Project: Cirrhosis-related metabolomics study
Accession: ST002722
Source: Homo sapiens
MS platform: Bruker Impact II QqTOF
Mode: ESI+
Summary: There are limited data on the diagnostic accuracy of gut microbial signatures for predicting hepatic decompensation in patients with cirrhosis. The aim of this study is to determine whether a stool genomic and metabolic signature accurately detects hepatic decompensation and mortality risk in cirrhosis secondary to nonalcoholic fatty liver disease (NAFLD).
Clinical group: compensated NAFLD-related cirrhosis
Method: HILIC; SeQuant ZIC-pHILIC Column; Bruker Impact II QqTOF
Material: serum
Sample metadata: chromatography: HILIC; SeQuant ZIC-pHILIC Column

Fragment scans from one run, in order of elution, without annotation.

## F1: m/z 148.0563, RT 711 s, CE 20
strong (>30%): 84.045

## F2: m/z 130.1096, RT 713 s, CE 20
strong (>30%): 111.055

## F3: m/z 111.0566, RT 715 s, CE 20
strong (>30%): 82.052 111.054 83.060

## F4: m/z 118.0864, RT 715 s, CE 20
strong (>30%): 118.086

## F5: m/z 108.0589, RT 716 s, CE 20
strong (>30%): 81.045 83.061 82.052

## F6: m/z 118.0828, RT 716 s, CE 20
strong (>30%): 118.086

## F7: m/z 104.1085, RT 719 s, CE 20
strong (>30%): 104.107

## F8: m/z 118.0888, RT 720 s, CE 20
strong (>30%): 118.086

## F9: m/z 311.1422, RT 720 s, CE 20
strong (>30%): 156.075 110.072
medium (5-30%): 157.078

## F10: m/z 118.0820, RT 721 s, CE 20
strong (>30%): 118.086

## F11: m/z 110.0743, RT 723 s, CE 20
strong (>30%): 83.060 82.053 110.072 81.045

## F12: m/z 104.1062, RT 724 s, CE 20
strong (>30%): 104.108

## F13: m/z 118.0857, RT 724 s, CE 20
strong (>30%): 118.086

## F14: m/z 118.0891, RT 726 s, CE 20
strong (>30%): 118.086

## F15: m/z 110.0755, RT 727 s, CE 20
strong (>30%): 83.061 82.053 81.045

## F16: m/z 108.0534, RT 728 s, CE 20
strong (>30%): 82.053 83.061 81.045

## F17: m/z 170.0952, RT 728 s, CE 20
strong (>30%): 124.087 96.068

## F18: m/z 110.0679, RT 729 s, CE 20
strong (>30%): 82.052 83.061 110.071 81.045

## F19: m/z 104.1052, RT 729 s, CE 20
strong (>30%): 104.106

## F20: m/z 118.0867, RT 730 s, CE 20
strong (>30%): 118.086

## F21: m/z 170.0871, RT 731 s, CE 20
strong (>30%): 124.087

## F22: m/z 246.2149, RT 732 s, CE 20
strong (>30%): 88.076 81.069 228.195

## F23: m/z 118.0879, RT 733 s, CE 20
strong (>30%): 118.087

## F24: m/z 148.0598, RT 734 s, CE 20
strong (>30%): 84.044

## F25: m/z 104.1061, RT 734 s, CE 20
strong (>30%): 104.107

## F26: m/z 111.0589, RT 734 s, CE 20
strong (>30%): 83.060 82.052 111.056 81.045 93.044

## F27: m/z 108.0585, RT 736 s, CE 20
strong (>30%): 83.061 81.045 82.053 93.045

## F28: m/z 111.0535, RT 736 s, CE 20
strong (>30%): 82.053 83.061 111.056 93.045

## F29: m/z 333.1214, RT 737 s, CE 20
strong (>30%): 178.057

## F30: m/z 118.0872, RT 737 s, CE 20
strong (>30%): 118.086

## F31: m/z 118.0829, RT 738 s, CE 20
strong (>30%): 118.086
medium (5-30%): 72.080

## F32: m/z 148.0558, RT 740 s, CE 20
strong (>30%): 84.045

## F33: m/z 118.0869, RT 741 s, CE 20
strong (>30%): 118.086

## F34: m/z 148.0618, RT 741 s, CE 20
strong (>30%): 84.045

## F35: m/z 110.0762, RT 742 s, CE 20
strong (>30%): 82.053 83.061 81.045

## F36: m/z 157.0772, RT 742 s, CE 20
strong (>30%): 110.071
medium (5-30%): 83.061 93.045 95.060 82.053
weak (<5%): 111.074 81.045 68.050 98.976 111.056

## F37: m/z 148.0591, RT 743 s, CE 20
strong (>30%): 84.044

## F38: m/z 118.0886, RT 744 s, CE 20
strong (>30%): 118.086

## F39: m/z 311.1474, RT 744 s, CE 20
strong (>30%): 156.075 110.072
medium (5-30%): 157.078

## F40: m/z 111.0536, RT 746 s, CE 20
strong (>30%): 82.053 83.060 111.057 93.046

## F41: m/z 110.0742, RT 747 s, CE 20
strong (>30%): 82.053 83.060 81.044 110.071

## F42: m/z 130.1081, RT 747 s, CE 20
strong (>30%): 82.053 111.054

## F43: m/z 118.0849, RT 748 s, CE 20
strong (>30%): 118.086

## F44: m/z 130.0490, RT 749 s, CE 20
strong (>30%): 111.055 82.052

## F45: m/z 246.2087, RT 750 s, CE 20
strong (>30%): 246.207
medium (5-30%): 88.077

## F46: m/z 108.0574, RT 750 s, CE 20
strong (>30%): 81.045 82.053 83.061
medium (5-30%): 108.058

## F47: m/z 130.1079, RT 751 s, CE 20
strong (>30%): 111.056

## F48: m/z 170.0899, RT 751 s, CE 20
strong (>30%): 124.086 96.068 170.092

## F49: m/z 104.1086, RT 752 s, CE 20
strong (>30%): 104.107

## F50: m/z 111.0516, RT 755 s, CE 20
strong (>30%): 82.053 83.060 111.055 81.046 93.045

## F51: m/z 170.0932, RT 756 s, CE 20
strong (>30%): 124.087 96.068 109.076

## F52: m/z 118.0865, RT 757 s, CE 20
strong (>30%): 118.086

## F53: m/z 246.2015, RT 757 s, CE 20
strong (>30%): 246.205
medium (5-30%): 228.194 88.076

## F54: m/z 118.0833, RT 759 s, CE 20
strong (>30%): 118.086

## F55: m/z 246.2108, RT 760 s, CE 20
strong (>30%): 88.076 228.195

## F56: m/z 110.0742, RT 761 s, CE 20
strong (>30%): 82.053 83.061 110.071 81.045

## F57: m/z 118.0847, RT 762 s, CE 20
strong (>30%): 118.086

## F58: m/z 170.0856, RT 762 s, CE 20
strong (>30%): 124.086 96.068

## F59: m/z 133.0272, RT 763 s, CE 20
strong (>30%): 86.096

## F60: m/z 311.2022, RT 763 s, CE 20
strong (>30%): 295.169
medium (5-30%): 311.201 296.172 223.110 297.178 293.188

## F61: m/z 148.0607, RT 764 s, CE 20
strong (>30%): 84.045

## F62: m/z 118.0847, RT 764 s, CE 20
strong (>30%): 118.086

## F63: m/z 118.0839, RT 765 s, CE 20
strong (>30%): 118.086
